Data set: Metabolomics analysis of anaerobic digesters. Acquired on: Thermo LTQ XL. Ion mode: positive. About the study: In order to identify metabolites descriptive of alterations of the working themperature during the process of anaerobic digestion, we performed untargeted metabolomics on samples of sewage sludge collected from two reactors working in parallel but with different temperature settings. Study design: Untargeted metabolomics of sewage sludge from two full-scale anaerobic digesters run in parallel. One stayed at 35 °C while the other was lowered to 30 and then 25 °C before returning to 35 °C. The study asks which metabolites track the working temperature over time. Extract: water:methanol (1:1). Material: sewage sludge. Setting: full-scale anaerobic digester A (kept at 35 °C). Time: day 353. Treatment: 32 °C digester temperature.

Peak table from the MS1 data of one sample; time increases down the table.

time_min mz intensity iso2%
16.57 164.140 1.4e4 -
16.59 180.978 8.3e4 -
16.59 200.042 1.4e4 -
16.59 139.991 1.2e4 -
16.59 90.525 9.5e3 -
16.59 185.974 8.3e3 -
16.60 242.284 5.8e4 -
16.60 98.975 2.6e4 -
16.60 146.980 1.3e4 -
16.60 288.117 9.3e3 -
16.62 164.103 2.0e4 -
16.63 256.950 1.3e4 -
16.63 267.171 1.2e4 -
16.63 180.950 1.1e4 -
16.63 411.321 8.6e3 -
16.65 200.020 4.2e4 -
16.65 200.018 3.0e4 -
16.65 146.093 1.9e4 -
16.65 105.042 1.6e4 -
16.65 286.106 1.4e4 -
16.65 286.108 1.3e4 -
16.65 268.103 1.1e4 -
16.65 155.154 1.1e4 -
16.66 158.012 1.6e5 -
16.66 176.139 1.9e4 -
16.66 391.284 1.5e4 -
16.66 81.520 1.4e4 -
16.66 124.086 1.3e4 -
16.68 114.091 2.2e4 -
16.68 225.002 1.7e4 -
16.68 193.143 1.1e4 -
16.68 240.015 9.3e3 -
16.69 164.114 5.2e4 -
16.69 200.027 2.3e4 -
16.69 164.118 1.5e4 -
16.69 464.306 1.2e4 -
16.69 185.974 9.0e3 -
16.71 325.073 1.6e4 -
16.71 166.966 1.1e4 -
16.71 163.132 1.0e4 -
16.71 183.061 8.0e3 -
16.72 191.022 9.8e3 -
16.72 277.104 9.0e3 -
16.72 167.110 9.0e3 -
16.72 567.328 8.8e3 -
16.72 83.060 7.6e3 -
16.72 141.965 7.2e3 -
16.74 158.985 1.6e4 -
16.74 212.087 1.1e4 -
16.74 207.159 1.1e4 -
16.77 306.263 1.0e4 -
16.78 256.953 1.4e4 -
16.80 90.525 8.5e3 -
16.81 98.975 1.6e4 -
16.83 206.991 4.9e4 -
16.83 223.005 2.6e4 -
16.83 200.018 2.6e4 -
16.83 326.067 1.8e4 -
16.83 184.990 1.3e4 -
16.83 372.347 1.0e4 -
16.83 480.280 8.8e3 -
16.84 241.528 1.5e4 -
16.84 83.060 7.5e3 -
16.86 180.994 1.9e4 -
16.86 182.991 1.5e4 -
16.86 277.104 9.2e3 -
16.86 200.996 8.7e3 -
16.87 165.965 6.2e4 -
16.87 105.042 1.5e4 -
16.87 112.895 1.4e4 -
16.87 139.990 1.2e4 -
16.87 223.989 9.9e3 -
16.87 217.104 8.0e3 -
16.88 204.995 8.4e4 -
16.88 104.992 2.0e4 -
16.88 325.072 1.8e4 -
16.88 183.975 1.4e4 -
16.91 181.978 2.3e4 -
16.93 164.106 5.9e4 -
16.93 144.982 4.9e4 -
16.93 158.986 1.8e4 -
16.94 146.980 2.4e4 -
16.94 207.159 1.2e4 -
16.96 158.996 1.9e5 -
16.96 227.001 1.6e4 -
16.96 96.921 1.1e4 -
16.97 164.107 8.0e4 -
16.97 479.276 2.9e4 -
16.97 455.347 1.4e4 -
16.97 139.991 8.4e3 -
16.97 149.117 7.2e3 -
16.99 98.975 2.0e4 -
16.99 268.103 1.1e4 -
16.99 307.488 1.1e4 -
16.99 256.947 1.0e4 -
17.00 165.109 2.0e5 -
17.00 286.120 2.8e4 -
17.00 286.107 1.6e4 -
17.00 474.974 1.2e4 -
17.00 182.947 1.0e4 -
17.00 262.981 8.0e3 -
17.00 139.968 7.9e3 -
17.02 158.012 1.5e5 -
17.02 325.072 1.8e4 -
17.02 104.107 1.6e4 -
17.02 109.076 1.4e4 -
17.02 298.994 1.1e4 -
17.02 202.018 9.6e3 -
17.03 105.042 1.3e4 -
17.03 199.180 1.2e4 -
17.03 80.993 1.2e4 -
17.05 146.099 8.7e3 -
17.06 143.994 8.2e3 -
17.08 180.950 1.1e4 -
17.11 240.015 8.8e3 -
17.11 98.000 7.7e3 -
17.11 237.944 7.7e3 -
17.12 358.012 1.4e4 -
17.12 164.080 1.2e4 -
17.14 124.095 1.5e4 -
17.15 268.098 2.2e4 -
17.15 184.990 9.3e3 -
17.17 164.116 2.7e4 -
17.17 164.103 2.5e4 -
17.17 98.975 2.1e4 -
17.17 243.287 1.0e4 -
17.17 81.520 9.4e3 -
17.17 420.280 9.4e3 -
17.18 455.347 1.5e4 -
17.18 358.368 1.1e4 -
17.18 185.974 1.0e4 -
17.18 255.989 1.0e4 -
17.18 164.123 9.9e3 -
17.18 183.061 9.8e3 -
17.18 139.991 7.4e3 -
17.20 164.102 2.1e4 -
17.20 118.086 1.7e4 -
17.21 158.996 1.7e5 -
17.21 77.071 1.4e4 -
17.21 164.094 7.9e3 -
17.21 305.156 7.8e3 -
17.23 330.336 7.7e3 -
17.24 112.895 2.1e4 -
17.24 165.050 9.2e3 -
17.26 146.093 2.0e4 -
17.26 164.140 1.4e4 -
17.26 323.954 1.2e4 -
17.26 274.274 9.1e3 -
17.27 164.106 5.5e4 -
17.27 200.019 2.1e4 -
17.29 302.305 1.2e4 -
17.29 177.007 1.1e4 -
17.30 165.109 2.3e5 -
17.30 87.091 2.3e4 -
17.30 164.125 7.7e3 -
17.32 88.075 1.2e5 -
17.32 81.987 3.6e4 -
17.33 74.096 1.4e5 -
17.35 101.071 5.5e4 -
17.35 200.028 1.6e4 -
17.35 149.117 8.9e3 -
17.36 286.107 1.6e4 -
17.38 208.990 2.8e4 -
17.38 163.132 1.1e4 -
17.38 200.014 9.2e3 -
17.38 77.004 8.0e3 -
17.39 164.079 1.0e4 -
17.39 411.321 9.1e3 -
17.41 219.037 1.2e4 -
17.42 77.071 2.1e4 -
17.42 139.991 1.1e4 -
17.44 164.103 2.6e4 -
17.44 288.117 1.2e4 -
17.44 268.102 1.1e4 -
17.44 202.019 9.7e3 -
17.44 289.112 7.8e3 -
17.44 139.968 7.2e3 -
17.45 118.086 2.1e4 -
17.45 567.328 1.1e4 -
17.45 114.892 9.1e3 -
17.45 273.166 7.5e3 -
17.46 168.123 1.1e4 -
17.49 164.122 1.2e4 -
17.49 207.992 8.7e3 -
17.49 372.347 8.4e3 -
17.51 164.106 6.3e4 -
17.51 59.059 2.7e4 -
17.51 325.069 1.2e4 -
17.52 289.113 9.1e3 -
17.52 207.159 8.9e3 -
17.54 98.975 2.2e4 -
17.54 60.057 1.1e4 -
17.54 237.944 7.6e3 -
17.55 165.109 2.4e5 -
17.58 480.280 8.3e3 -
17.60 166.966 1.0e4 -
17.60 83.060 9.0e3 -
17.60 114.892 7.9e3 -
17.61 146.093 1.6e4 -
17.61 326.066 1.4e4 -
17.61 227.001 1.0e4 -
17.67 77.071 1.5e4 -
17.67 378.322 7.3e3 -
17.69 287.117 1.1e5 -
17.69 158.986 1.5e4 -
17.69 306.264 1.2e4 -
17.69 98.975 1.2e4 -
17.69 104.107 9.8e3 -
17.69 256.948 9.5e3 -
17.69 182.947 9.5e3 -
17.69 411.321 9.3e3 -
17.69 200.042 9.2e3 -
17.70 199.180 1.3e4 -
17.70 302.305 1.2e4 -
17.70 185.974 8.9e3 -
17.72 164.106 6.6e4 -
17.72 200.018 2.1e4 -
17.73 298.994 7.4e3 -
17.75 325.073 1.8e4 -
17.76 178.126 2.3e4 -
17.76 118.086 1.7e4 -
17.76 164.121 1.0e4 -
17.76 66.149 9.7e3 -
17.78 112.895 2.0e4 -
17.79 326.068 1.5e4 -
17.79 200.014 1.0e4 -
17.79 459.351 7.3e3 -
17.81 114.091 2.0e4 -
17.81 98.975 1.7e4 -
17.81 286.106 1.7e4 -
17.81 104.107 1.4e4 -
17.81 256.952 1.3e4 -
17.81 243.287 1.3e4 -
17.81 330.336 8.6e3 -
17.82 158.996 1.5e5 -
17.82 567.328 1.0e4 -
17.82 255.989 8.4e3 -
17.82 358.367 7.5e3 -
17.85 164.140 1.5e4 -
17.85 79.990 1.2e4 -
17.87 140.001 3.7e5 -
17.87 164.107 7.8e4 -
17.87 77.071 1.9e4 -
17.87 200.027 1.8e4 -
17.87 166.113 1.3e4 -
17.88 287.116 9.4e4 -
17.88 98.975 1.3e4 -
17.90 164.079 1.4e4 -
17.90 370.296 1.2e4 -
17.90 306.263 9.2e3 -
17.93 155.154 1.1e4 -
17.93 193.143 7.5e3 -
17.93 199.188 7.2e3 -
17.94 208.990 2.4e4 -
17.94 146.093 1.7e4 -
17.94 158.983 1.4e4 -
17.94 372.347 8.8e3 -
17.94 269.100 8.0e3 -
17.96 98.975 1.3e4 -
17.96 267.172 1.2e4 -
17.99 164.114 4.6e4 -
17.99 164.097 1.0e4 -
17.99 167.110 9.6e3 -
18.00 81.987 3.7e4 -
18.02 165.109 2.4e5 -
18.02 139.991 1.5e4 -
18.02 411.322 9.6e3 -
18.02 164.125 9.0e3 -
18.02 330.337 8.2e3 -
18.02 194.701 8.1e3 -
18.02 207.993 8.1e3 -
18.02 89.070 7.2e3 -
18.03 164.105 3.9e4 -
18.03 114.091 1.4e4 -
18.05 164.140 1.2e4 -
18.05 480.280 9.4e3 -
18.06 98.975 1.8e4 -
18.06 325.072 1.6e4 -
18.06 202.027 1.2e4 -
18.06 274.274 8.3e3 -
18.08 182.947 1.0e4 -
18.09 130.159 1.6e5 -
18.09 151.096 1.4e4 -
18.11 200.019 1.7e4 -
18.12 181.028 3.5e5 -
18.12 165.109 2.8e5 -
18.12 268.097 2.7e4 -
18.12 286.106 1.5e4 -
18.12 167.110 9.5e3 -
18.12 277.477 9.2e3 -
18.12 464.305 7.6e3 -
18.12 200.042 7.5e3 -
18.14 158.983 9.9e3 -
18.15 183.975 9.8e3 -
18.15 420.280 7.7e3 -
18.17 74.096 1.4e5 -
18.17 288.117 1.2e4 -
18.17 184.045 1.0e4 -
18.17 406.202 9.3e3 -
18.17 377.007 9.2e3 -
18.18 98.975 1.6e4 -
18.20 112.895 2.1e4 -
18.20 326.067 1.7e4 -
18.20 202.019 1.1e4 -
18.21 118.086 2.0e4 -
18.21 104.992 1.4e4 -
18.21 146.094 1.4e4 -
18.23 523.302 2.4e4 -
18.23 192.052 7.3e3 -
18.24 81.988 3.8e4 -
18.24 268.102 1.5e4 -
18.24 324.061 9.5e3 -
18.24 90.525 8.2e3 -
18.24 219.037 7.7e3 -
18.26 164.171 1.9e4 -
18.26 141.005 1.2e4 -
18.26 182.991 9.8e3 -
18.26 114.892 9.1e3 -
18.26 398.002 7.8e3 -
18.27 146.095 1.1e4 -
18.29 287.116 1.1e5 -
18.29 155.154 1.0e4 -
18.29 167.110 8.3e3 -
18.30 140.001 3.5e5 -
18.30 181.028 3.5e5 -
18.30 192.141 6.1e4 -
18.30 358.367 1.0e4 -
18.30 436.254 8.7e3 -
18.32 256.939 1.4e4 -
18.33 277.477 1.2e4 -
18.33 306.263 1.0e4 -
18.33 60.045 9.7e3 -
18.35 158.996 1.2e5 -
18.36 164.106 7.4e4 -
18.36 114.091 1.5e4 -
18.36 87.091 1.5e4 -
18.36 321.957 1.0e4 -
18.36 100.112 9.7e3 -
18.38 105.042 1.6e4 -
18.38 227.001 8.0e3 -
18.39 325.072 1.7e4 -
18.39 124.086 1.2e4 -
18.39 168.122 8.7e3 -
18.39 139.989 7.9e3 -
18.42 77.071 1.6e4 -
18.42 96.921 1.3e4 -
18.42 193.143 8.3e3 -
18.43 184.045 1.2e4 -
18.43 243.287 8.8e3 -
18.45 59.059 2.2e4 -
18.45 195.122 9.2e3 -
18.46 118.086 1.4e4 -
18.46 164.079 1.3e4 -
18.46 164.123 1.1e4 -
18.48 164.106 7.4e4 -
18.48 98.975 1.5e4 -
18.49 181.028 3.5e5 -
18.49 164.104 3.4e4 -
18.49 81.987 3.2e4 -
18.49 164.101 1.5e4 -
18.51 200.016 8.2e3 -
18.52 101.071 4.8e4 -
18.52 286.120 1.9e4 -
18.52 200.027 1.7e4 -
18.52 277.478 8.8e3 -
18.52 182.947 8.8e3 -
18.52 139.992 7.8e3 -
18.54 213.934 1.1e4 -
18.55 112.896 2.0e4 -
18.57 98.975 1.7e4 -
18.57 164.079 1.6e4 -
18.57 158.984 1.3e4 -
18.58 150.094 1.5e4 -
18.58 326.067 1.3e4 -
18.58 139.989 7.3e3 -
18.58 305.087 7.3e3 -
18.60 274.274 8.6e3 -
18.60 172.152 7.9e3 -
18.61 109.076 8.0e3 -
18.61 372.347 7.2e3 -
18.63 325.073 1.9e4 -
18.63 268.102 1.5e4 -
18.63 204.141 1.4e4 -
18.63 242.088 9.7e3 -
18.63 267.171 8.1e3 -
18.64 507.328 1.6e4 -
18.64 114.091 1.6e4 -
18.64 199.001 1.5e4 -
18.64 212.086 9.3e3 -
18.64 546.399 8.8e3 -
18.64 107.055 7.7e3 -
18.66 164.106 7.0e4 -
18.66 164.122 9.9e3 -
18.67 140.001 3.5e5 -
18.67 165.109 2.9e5 -
18.67 286.122 1.1e4 -
18.67 184.045 1.1e4 -
18.67 198.950 8.3e3 -
18.67 398.002 8.0e3 -
18.69 200.019 1.5e4 -
